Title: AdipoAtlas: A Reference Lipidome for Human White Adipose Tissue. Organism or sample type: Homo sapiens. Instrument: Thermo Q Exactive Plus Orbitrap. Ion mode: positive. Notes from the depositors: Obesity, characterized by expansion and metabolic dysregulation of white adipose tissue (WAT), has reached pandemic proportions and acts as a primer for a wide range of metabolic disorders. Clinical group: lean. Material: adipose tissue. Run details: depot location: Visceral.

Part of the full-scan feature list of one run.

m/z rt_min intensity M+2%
777.508 5.61 9.2e5 -
310.274 5.63 2.1e6 -
524.350 5.63 9.7e5 -
284.331 5.67 2.7e6 -
711.468 5.67 1.9e6 -
733.983 5.67 1.4e6 -
146.980 5.68 4.0e6 -
226.951 5.68 1.4e6 -
509.675 5.68 6.4e5 -
102.092 5.70 3.4e6 -
667.442 5.70 1.8e6 -
554.390 5.70 5.8e5 -
689.455 5.72 2.1e6 -
712.471 5.72 6.6e5 -
645.931 5.73 1.1e6 -
667.944 5.74 1.3e6 -
220.935 5.75 9.5e5 -
645.429 5.76 1.5e6 -
228.232 5.76 1.4e6 -
623.416 5.77 1.4e6 -
219.174 5.78 5.6e5 -
601.403 5.79 1.1e6 -
304.300 5.80 2.3e6 -
103.956 5.80 1.2e6 -
510.364 5.80 9.4e5 -
311.294 5.80 8.3e5 -
214.084 5.81 8.6e5 -
579.390 5.83 9.7e5 -
518.322 5.83 6.5e5 -
557.377 5.87 7.2e5 -
526.431 5.87 5.8e5 -
546.355 5.87 5.9e5 -
579.892 5.89 5.4e5 -
466.337 5.90 1.2e6 -
214.084 5.94 8.5e5 -
314.305 5.96 8.6e5 -
146.980 5.97 4.0e6 -
694.404 5.97 6.3e5 -
336.287 5.97 5.5e5 -
422.311 6.00 1.3e6 -
118.065 6.01 2.2e6 -
214.095 6.02 1.1e6 -
329.245 6.02 7.1e5 -
650.378 6.03 1.0e6 11
482.405 6.03 8.1e5 -
400.342 6.06 4.7e6 -
146.980 6.06 4.1e6 -
289.253 6.06 1.3e6 -
606.352 6.08 1.8e6 -
228.232 6.08 9.9e5 -
401.345 6.09 1.1e6 -
103.956 6.10 1.3e6 -
214.084 6.11 9.1e5 -
378.285 6.12 1.4e6 -
438.379 6.12 9.4e5 -
562.326 6.13 2.0e6 10
394.353 6.13 9.8e5 -
254.248 6.13 7.1e5 -
333.300 6.13 5.4e5 -
100.076 6.16 5.7e6 -
556.442 6.17 6.7e5 -
104.107 6.19 4.5e6 -
214.084 6.19 1.0e6 -
308.258 6.19 9.4e5 -
518.300 6.19 1.7e6 -
512.416 6.19 1.1e6 -
350.326 6.20 1.1e6 -
273.221 6.20 7.8e5 -
275.258 6.20 7.3e5 -
523.359 6.20 6.4e5 -
551.381 6.21 7.2e5 -
522.356 6.24 2.1e6 -
289.274 6.24 1.5e6 -
306.300 6.24 1.1e6 -
474.273 6.24 9.9e5 -
184.073 6.24 7.4e5 -
372.347 6.24 6.9e5 -
570.385 6.25 6.7e5 -
468.390 6.26 1.6e6 6
334.259 6.26 1.1e6 -
548.372 6.28 1.2e6 -
100.076 6.31 5.8e6 -
534.296 6.31 6.3e5 9
518.322 6.32 5.3e6 -
424.363 6.32 3.0e6 -
526.359 6.32 1.8e6 -
586.309 6.32 1.1e6 5
305.247 6.32 6.4e5 -
352.282 6.35 2.0e6 -
330.300 6.36 2.8e6 -
380.337 6.37 3.6e6 3
504.345 6.37 2.4e6 -
363.310 6.38 9.6e5 -
423.246 6.38 5.6e5 -
482.332 6.39 2.6e6 -
141.000 6.40 3.5e6 -
214.084 6.42 9.1e5 -
336.311 6.44 4.5e6 -
460.319 6.44 2.6e6 -
319.284 6.44 2.5e6 -
506.361 6.44 8.4e5 -
376.318 6.44 6.9e5 -
325.235 6.44 5.4e5 -
336.326 6.45 1.4e6 -
379.238 6.45 1.2e6 -
292.284 6.48 3.1e6 -
438.306 6.48 1.6e6 -
484.348 6.48 1.1e6 -
858.578 6.48 8.1e5 15
146.980 6.49 4.1e6 -
814.552 6.51 9.9e5 17
439.303 6.51 7.0e5 -
462.335 6.53 1.5e6 -
416.293 6.54 7.0e5 -
567.355 6.56 6.6e5 -
528.393 6.57 2.5e6 -
619.368 6.57 9.1e5 7
770.525 6.57 8.9e5 -
358.295 6.57 7.8e5 -
118.065 6.57 2.1e6 -
327.253 6.57 5.5e5 -
440.322 6.58 1.7e6 -
214.084 6.58 8.8e5 -
551.381 6.59 5.2e6 6
367.245 6.59 9.6e5 -
544.337 6.60 1.4e6 -
418.308 6.61 1.1e6 -
726.499 6.62 8.8e5 11
118.065 6.63 2.2e6 -
531.274 6.63 1.4e6 -
548.301 6.63 1.1e6 -
682.473 6.63 7.4e5 9
146.980 6.64 4.3e6 -
774.557 6.64 1.1e6 13
818.583 6.64 6.9e5 -
371.219 6.68 8.3e5 -
366.264 6.69 1.5e6 -
159.011 6.69 7.2e5 -
349.237 6.70 3.1e6 3
352.321 6.70 2.0e6 3
287.237 6.70 1.9e6 -
394.295 6.70 6.1e5 -
214.084 6.71 9.8e5 -
324.290 6.73 1.7e6 -
374.303 6.73 7.3e5 -
364.282 6.74 1.6e6 -
730.531 6.74 1.2e6 12
302.245 6.76 8.1e5 -
263.237 6.76 5.5e5 -
214.085 6.78 9.9e5 -
526.431 6.78 6.0e5 -
686.504 6.79 1.4e6 -
351.250 6.79 7.3e5 -
482.405 6.80 6.5e5 -
568.405 6.80 5.9e5 -
642.478 6.82 1.5e6 -
214.084 6.84 9.6e5 -
199.189 6.88 1.6e6 -
598.452 6.90 1.9e6 6
480.353 6.90 9.2e5 -
438.379 6.90 6.2e5 -
125.986 6.91 1.4e6 -
214.085 6.92 9.8e5 -
436.327 6.95 8.2e5 -
517.350 6.95 6.2e5 -
171.138 6.95 3.1e6 -
104.107 6.95 2.4e6 -
403.305 6.95 1.3e6 -
448.363 6.95 6.7e5 -
554.426 6.96 2.4e6 6
510.400 7.03 3.3e6 4
328.321 7.03 6.1e5 -
401.266 7.06 1.6e6 5
285.221 7.06 5.8e5 -
350.303 7.07 5.6e5 -
480.345 7.08 2.9e6 5
466.374 7.09 4.2e6 -
563.044 7.09 5.5e5 -
422.347 7.16 4.9e6 3
214.084 7.17 1.0e6 -
405.321 7.17 8.3e5 -
440.410 7.21 1.8e6 -
548.369 7.23 6.1e5 -
378.321 7.24 5.0e6 3
431.315 7.24 7.4e5 -
383.276 7.24 5.5e5 -
146.980 7.25 4.4e6 -
361.295 7.25 1.6e6 -
401.341 7.25 6.7e5 -
533.694 7.25 5.5e5 -
769.510 7.26 5.6e5 -
677.402 7.26 5.4e5 -
141.000 7.27 3.5e6 -
214.085 7.27 8.0e5 -
747.497 7.28 6.6e5 -
703.972 7.28 6.5e5 -
255.232 7.29 1.6e6 -
334.295 7.32 1.3e6 -
482.360 7.32 9.6e5 -
485.360 7.32 6.0e5 -
725.985 7.32 6.0e5 -
102.092 7.34 3.1e6 -
339.250 7.34 2.8e6 -
317.269 7.34 2.5e6 2
377.266 7.34 1.9e6 -
270.279 7.34 1.5e6 -
703.471 7.34 7.8e5 -
506.361 7.35 7.5e5 -
681.959 7.35 5.6e5 -
400.306 7.37 7.5e5 -
725.484 7.37 7.4e5 -
674.462 7.41 2.9e6 10
681.458 7.41 8.1e5 -
659.445 7.41 6.7e5 -
466.425 7.41 5.4e5 -
679.418 7.44 3.6e6 10
695.391 7.44 3.3e6 10
214.085 7.47 1.4e6 -
214.084 7.49 9.9e5 -
637.432 7.52 5.5e5 -
322.271 7.53 7.8e5 -
300.290 7.54 2.3e6 -
508.376 7.54 6.3e5 -
141.000 7.56 3.3e6 -
103.956 7.56 1.5e6 -
275.237 7.57 5.6e5 -
289.274 7.58 7.2e5 -
118.065 7.59 2.1e6 -
269.226 7.59 1.7e6 -
220.934 7.62 1.0e6 -
100.076 7.65 5.5e6 -
214.085 7.66 8.8e5 -
118.065 7.69 2.1e6 -
494.369 7.70 5.4e5 -
146.980 7.71 4.5e6 -
177.055 7.79 1.2e6 -
146.980 7.80 4.5e6 -
118.065 7.82 2.1e6 -
141.000 7.85 3.5e6 -
347.294 7.86 5.5e5 -
100.076 7.90 5.7e6 -
326.305 7.90 1.3e6 -
159.011 7.90 8.5e5 -
146.980 7.91 4.2e6 -
141.000 7.91 3.6e6 -
214.084 7.91 1.1e6 -
223.096 7.92 5.5e5 -
118.065 7.95 2.2e6 -
562.387 7.97 6.0e5 -
102.092 7.98 2.6e6 -
177.055 7.98 1.2e6 -
100.076 7.98 5.6e6 -
333.236 8.00 8.3e5 -
540.374 8.04 9.1e5 -
406.316 8.04 5.6e5 -
100.076 8.04 5.6e6 -
354.336 8.05 1.2e6 -
336.326 8.06 6.0e5 -
524.371 8.07 2.7e6 -
716.473 8.07 1.9e6 11
518.361 8.07 1.3e6 -
737.402 8.07 1.2e6 8
721.428 8.07 1.2e6 17
376.318 8.07 8.1e5 -
428.373 8.08 1.6e6 -
518.863 8.10 6.3e5 -
496.348 8.14 1.4e6 -
400.378 8.17 9.9e5 -
474.335 8.18 1.2e6 -
354.300 8.19 4.9e6 3
498.364 8.19 6.1e5 -
504.441 8.20 2.5e6 -
410.267 8.20 6.2e5 -
101.079 8.20 5.7e5 -
146.980 8.23 4.5e6 -
452.322 8.24 8.6e5 -
496.421 8.24 7.0e5 -
531.369 8.24 6.3e5 -
476.350 8.26 7.8e5 -
223.096 8.26 6.5e5 -
141.000 8.27 3.7e6 -
304.261 8.27 6.0e5 -
349.211 8.28 5.5e5 -
118.065 8.29 2.0e6 -
509.356 8.29 7.5e5 -
118.065 8.31 2.0e6 -
454.337 8.31 9.1e5 -
214.084 8.33 9.7e5 -
487.343 8.34 7.6e5 -
452.394 8.35 8.8e5 -
583.414 8.35 6.1e5 -
214.084 8.38 1.2e6 -
355.284 8.40 6.5e5 -
395.277 8.42 1.3e6 -
288.922 8.43 1.4e6 -
408.368 8.44 1.3e6 -
146.980 8.45 4.4e6 -
214.084 8.49 1.1e6 -
118.065 8.52 2.2e6 -
758.562 8.54 5.8e5 -
421.288 8.54 5.5e5 -
100.076 8.55 5.7e6 -
387.182 8.55 6.6e5 -
364.342 8.56 1.7e6 -
347.315 8.56 8.4e5 -
546.353 8.60 2.3e6 -
104.107 8.61 4.4e6 -
393.199 8.61 7.9e5 -
714.536 8.61 6.5e5 11
102.092 8.61 3.1e6 -
353.266 8.66 4.8e6 2
104.107 8.66 4.2e6 -
118.065 8.66 2.1e6 -
282.279 8.66 1.9e6 -
320.316 8.67 1.5e6 -
303.289 8.68 1.8e6 -
214.084 8.68 1.1e6 -
308.295 8.68 1.0e6 -
506.457 8.70 1.9e6 6
670.510 8.70 6.6e5 -
386.326 8.74 2.5e6 -
758.483 8.74 9.6e5 13
118.065 8.76 2.1e6 -
114.092 8.78 1.2e6 -
363.253 8.78 7.1e5 -
177.055 8.80 1.2e6 -
214.084 8.80 1.1e6 -
626.484 8.81 7.2e5 -
223.096 8.81 6.8e5 -
141.000 8.82 3.7e6 -
357.300 8.83 2.1e6 4
374.326 8.83 1.6e6 -
339.289 8.83 5.5e5 -
380.285 8.87 3.8e6 -
118.065 8.87 2.1e6 -
395.256 8.87 1.8e6 -
103.956 8.89 1.4e6 -
102.092 8.91 2.9e6 -
582.457 8.91 9.4e5 -
159.030 8.92 7.2e5 -
214.084 8.93 1.1e6 -
164.013 8.93 6.4e5 -
146.980 8.96 4.6e6 -
102.092 8.96 2.3e6 -
118.065 8.96 2.1e6 -
141.000 9.00 3.7e6 -
538.431 9.00 1.2e6 -
141.000 9.05 3.7e6 -
214.085 9.05 9.4e5 -
494.405 9.06 1.7e6 -
540.426 9.06 5.7e5 -
100.076 9.08 5.5e6 -
118.065 9.08 2.2e6 -
540.438 9.09 5.5e5 -
520.463 9.10 5.8e5 -
146.980 9.11 4.8e6 -
223.096 9.11 6.8e5 -
219.174 9.12 9.2e5 -
121.966 9.12 8.0e5 -
214.084 9.12 9.2e5 -
214.095 9.13 1.0e6 -
177.055 9.16 1.3e6 -
220.934 9.17 1.0e6 -
102.092 9.18 2.8e6 -
363.250 9.18 2.8e6 2
117.018 9.18 1.3e6 -
229.143 9.18 1.0e6 -
386.326 9.19 7.8e5 -
341.268 9.19 4.0e6 3
379.224 9.19 6.4e5 -
450.379 9.20 2.2e6 -
118.065 9.24 2.1e6 -
114.092 9.25 1.2e6 -
468.441 9.25 7.4e5 -
214.095 9.28 1.3e6 -
382.378 9.29 5.4e5 -
513.387 9.30 5.5e5 -
141.000 9.31 3.9e6 -
334.310 9.32 2.6e6 -
406.352 9.32 2.0e6 -
214.084 9.32 1.3e6 -
177.055 9.32 1.2e6 -
763.728 9.33 5.6e5 21
364.357 9.34 1.2e6 -
420.324 9.35 4.1e6 -
785.710 9.35 2.7e6 16
266.284 9.35 1.5e6 -
213.185 9.35 1.1e6 -
116.107 9.35 6.5e5 -
141.000 9.36 3.9e6 -
374.326 9.36 1.1e6 -
431.385 9.36 6.4e5 -
678.456 9.36 5.7e5 -
228.196 9.37 3.0e6 -
215.089 9.37 1.4e6 -
244.191 9.37 9.9e5 -
433.331 9.37 7.7e5 -
476.394 9.38 8.3e5 -
118.065 9.38 2.2e6 -
408.308 9.38 9.5e5 -
